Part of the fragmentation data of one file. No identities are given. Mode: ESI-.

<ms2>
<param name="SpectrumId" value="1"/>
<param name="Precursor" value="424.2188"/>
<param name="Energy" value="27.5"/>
<MZ>59.014 61.988</MZ>
<I>100 33</I>
</ms2>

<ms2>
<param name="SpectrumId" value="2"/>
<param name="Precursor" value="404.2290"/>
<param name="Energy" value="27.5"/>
<MZ>61.988 96.960</MZ>
<I>100 3</I>
</ms2>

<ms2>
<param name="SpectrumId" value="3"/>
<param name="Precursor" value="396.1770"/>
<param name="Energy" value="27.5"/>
<MZ>61.988 96.960 59.014</MZ>
<I>100 7 3</I>
</ms2>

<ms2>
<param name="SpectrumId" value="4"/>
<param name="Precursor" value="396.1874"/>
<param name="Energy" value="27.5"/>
<MZ>59.014 61.988 96.960</MZ>
<I>100 17 2</I>
</ms2>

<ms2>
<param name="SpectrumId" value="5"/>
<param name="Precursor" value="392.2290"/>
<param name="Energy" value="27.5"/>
<MZ>61.988</MZ>
<I>100</I>
</ms2>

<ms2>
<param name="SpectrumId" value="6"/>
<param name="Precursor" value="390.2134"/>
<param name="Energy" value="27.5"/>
<MZ>61.988</MZ>
<I>100</I>
</ms2>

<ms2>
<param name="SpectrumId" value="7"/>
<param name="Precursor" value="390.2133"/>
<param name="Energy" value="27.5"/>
<MZ>61.988 59.014 96.960</MZ>
<I>100 5 4</I>
</ms2>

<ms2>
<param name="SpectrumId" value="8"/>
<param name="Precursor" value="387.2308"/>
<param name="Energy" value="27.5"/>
<MZ>85.030 61.988 59.014 248.095 82.906</MZ>
<I>100 94 67 34 29</I>
</ms2>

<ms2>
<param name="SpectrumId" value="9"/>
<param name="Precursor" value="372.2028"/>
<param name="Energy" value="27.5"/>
<MZ>61.988</MZ>
<I>100</I>
</ms2>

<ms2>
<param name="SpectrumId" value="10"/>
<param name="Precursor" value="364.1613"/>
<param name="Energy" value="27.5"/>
<MZ>61.988</MZ>
<I>100</I>
</ms2>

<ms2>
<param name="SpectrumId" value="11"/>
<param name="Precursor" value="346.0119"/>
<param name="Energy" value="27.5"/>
<MZ>61.988 204.000 59.014 205.001 203.023 202.027</MZ>
<I>100 49 6 5 3 2</I>
</ms2>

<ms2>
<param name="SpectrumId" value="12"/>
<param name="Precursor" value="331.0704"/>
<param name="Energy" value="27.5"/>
<MZ>331.070 96.960 241.002 180.981 79.957 125.025 168.006 101.024</MZ>
<I>100 79 7 4 2 2 2 2</I>
</ms2>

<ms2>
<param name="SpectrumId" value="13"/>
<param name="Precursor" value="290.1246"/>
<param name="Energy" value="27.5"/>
<MZ>61.988</MZ>
<I>100</I>
</ms2>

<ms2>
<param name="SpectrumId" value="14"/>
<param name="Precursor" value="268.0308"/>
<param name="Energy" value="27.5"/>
<MZ>61.988</MZ>
<I>100</I>
</ms2>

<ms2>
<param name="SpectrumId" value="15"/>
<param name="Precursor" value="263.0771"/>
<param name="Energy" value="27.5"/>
<MZ>59.014</MZ>
<I>100</I>
</ms2>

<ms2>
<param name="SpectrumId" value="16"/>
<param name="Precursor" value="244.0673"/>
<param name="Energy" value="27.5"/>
<MZ>61.988</MZ>
<I>100</I>
</ms2>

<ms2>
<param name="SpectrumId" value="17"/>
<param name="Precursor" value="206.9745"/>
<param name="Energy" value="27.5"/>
<MZ>61.988 206.975 59.014</MZ>
<I>100 10 2</I>
</ms2>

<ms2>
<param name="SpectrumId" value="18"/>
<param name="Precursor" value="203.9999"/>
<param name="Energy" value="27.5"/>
<MZ>61.988 59.014 60.017</MZ>
<I>100 6 2</I>
</ms2>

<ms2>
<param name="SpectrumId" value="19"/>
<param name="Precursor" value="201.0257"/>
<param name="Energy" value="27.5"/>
<MZ>59.014 201.026 157.036 159.015</MZ>
<I>100 17 4 3</I>
</ms2>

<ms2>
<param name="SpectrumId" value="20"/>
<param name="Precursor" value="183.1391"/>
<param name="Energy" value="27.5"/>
<MZ>183.139</MZ>
<I>100</I>
</ms2>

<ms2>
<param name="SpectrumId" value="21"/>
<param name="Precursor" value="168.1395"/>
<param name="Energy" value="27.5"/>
<MZ>58.030 168.139 125.025 59.033</MZ>
<I>100 10 9 2</I>
</ms2>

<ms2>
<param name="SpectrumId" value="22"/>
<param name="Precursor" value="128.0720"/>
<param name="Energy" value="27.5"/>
<MZ>128.072 69.841 69.845 67.019 63.042</MZ>
<I>100 2 2 1 1</I>
</ms2>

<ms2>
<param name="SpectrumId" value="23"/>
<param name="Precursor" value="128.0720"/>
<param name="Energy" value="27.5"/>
<MZ>128.072 70.046 85.030</MZ>
<I>100 2 1</I>
</ms2>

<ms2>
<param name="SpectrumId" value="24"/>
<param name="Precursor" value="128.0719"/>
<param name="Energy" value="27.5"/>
<MZ>128.072 67.019 85.030 57.908</MZ>
<I>100 1 1 1</I>
</ms2>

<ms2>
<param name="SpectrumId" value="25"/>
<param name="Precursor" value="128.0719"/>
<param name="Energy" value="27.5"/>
<MZ>128.072 69.889 69.893</MZ>
<I>100 1 1</I>
</ms2>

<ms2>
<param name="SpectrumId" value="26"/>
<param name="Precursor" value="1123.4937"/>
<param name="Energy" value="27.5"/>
<MZ>481.257 245.043 152.996 78.959 253.217 1123.493 171.007 482.260 96.970 227.033 254.221</MZ>
<I>100 75 64 62 36 24 19 9 4 4 2</I>
</ms2>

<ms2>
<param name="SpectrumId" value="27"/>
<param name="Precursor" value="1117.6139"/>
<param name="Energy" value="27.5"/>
<MZ>96.960 439.107 79.957 440.110</MZ>
<I>100 69 9 5</I>
</ms2>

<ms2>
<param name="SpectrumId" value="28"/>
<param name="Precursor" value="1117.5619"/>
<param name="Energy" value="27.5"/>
<MZ>1057.540 147.045 1058.542 101.025 895.488 89.025 113.025 85.030 125.025</MZ>
<I>100 31 23 6 5 4 3 3 2</I>
</ms2>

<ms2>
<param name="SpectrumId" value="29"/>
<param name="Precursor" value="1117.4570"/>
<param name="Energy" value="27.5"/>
<MZ>451.164 96.960 452.167 79.957 241.002 95.952</MZ>
<I>100 42 9 4 3 2</I>
</ms2>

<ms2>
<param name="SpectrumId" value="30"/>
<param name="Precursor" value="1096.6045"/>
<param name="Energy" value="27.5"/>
<MZ>577.269 80.965 225.007 279.233 578.272 504.309 94.981 164.986 79.957 152.986 148.992 122.976 78.986 299.044 134.976 206.997</MZ>
<I>100 31 15 12 12 10 9 7 5 4 3 3 3 3 2 2</I>
</ms2>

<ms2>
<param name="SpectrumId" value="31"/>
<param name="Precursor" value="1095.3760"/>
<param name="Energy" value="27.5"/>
<MZ>663.268 319.130 631.242 664.271 587.251 301.119 229.098 404.162 201.103 632.245 122.061 527.230 239.119 213.103 437.159 645.257 229.133 545.240 386.151 327.134 446.171 613.231 257.130 320.133 150.056 569.240 273.124 432.156</MZ>
<I>100 43 39 15 13 10 9 7 7 5 4 4 4 4 4 4 3 3 3 3 3 3 3 3 3 3 2 2</I>
</ms2>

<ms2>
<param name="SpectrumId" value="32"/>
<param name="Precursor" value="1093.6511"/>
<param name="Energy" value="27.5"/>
<MZ>277.217 502.294 503.297 278.221 78.959 576.331 242.080</MZ>
<I>100 98 10 8 7 4 3</I>
</ms2>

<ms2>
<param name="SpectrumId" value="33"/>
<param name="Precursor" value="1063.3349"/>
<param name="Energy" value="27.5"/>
<MZ>453.180 96.960 454.183 79.957 241.002</MZ>
<I>100 38 10 2 2</I>
</ms2>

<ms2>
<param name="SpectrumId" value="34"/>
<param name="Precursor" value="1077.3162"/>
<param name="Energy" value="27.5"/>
<MZ>467.159 96.960 468.162 79.957 95.952 241.002</MZ>
<I>100 34 10 4 4 2</I>
</ms2>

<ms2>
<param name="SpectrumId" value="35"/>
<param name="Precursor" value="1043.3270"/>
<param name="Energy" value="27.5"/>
<MZ>609.147 300.027 271.024 301.034 255.030 610.150 151.004 243.030 433.171 178.999 272.029 302.039</MZ>
<I>100 67 34 29 17 14 8 5 4 4 3 2</I>
</ms2>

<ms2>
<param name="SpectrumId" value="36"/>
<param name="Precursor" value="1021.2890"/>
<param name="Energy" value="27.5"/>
<MZ>411.133 96.960 412.136 95.952 79.957 177.041 241.002</MZ>
<I>100 40 9 4 3 2 2</I>
</ms2>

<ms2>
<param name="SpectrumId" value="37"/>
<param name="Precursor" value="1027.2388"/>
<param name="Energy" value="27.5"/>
<MZ>593.151 433.077 300.027 285.040 255.030 284.032 271.025 301.035 594.154 227.035 434.081 151.004 229.050 243.030 256.035 286.044 178.999 272.029 96.960 257.045 163.004 107.014 302.039 211.040</MZ>
<I>100 63 57 48 40 37 33 32 15 14 7 7 6 5 4 4 3 3 3 3 3 2 2 2</I>
</ms2>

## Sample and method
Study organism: Pithecellobium dulce
Acquired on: Q Exactive
Study: Reference metabolome of Pithecellobium dulce, several tissues, redundant spectra removed
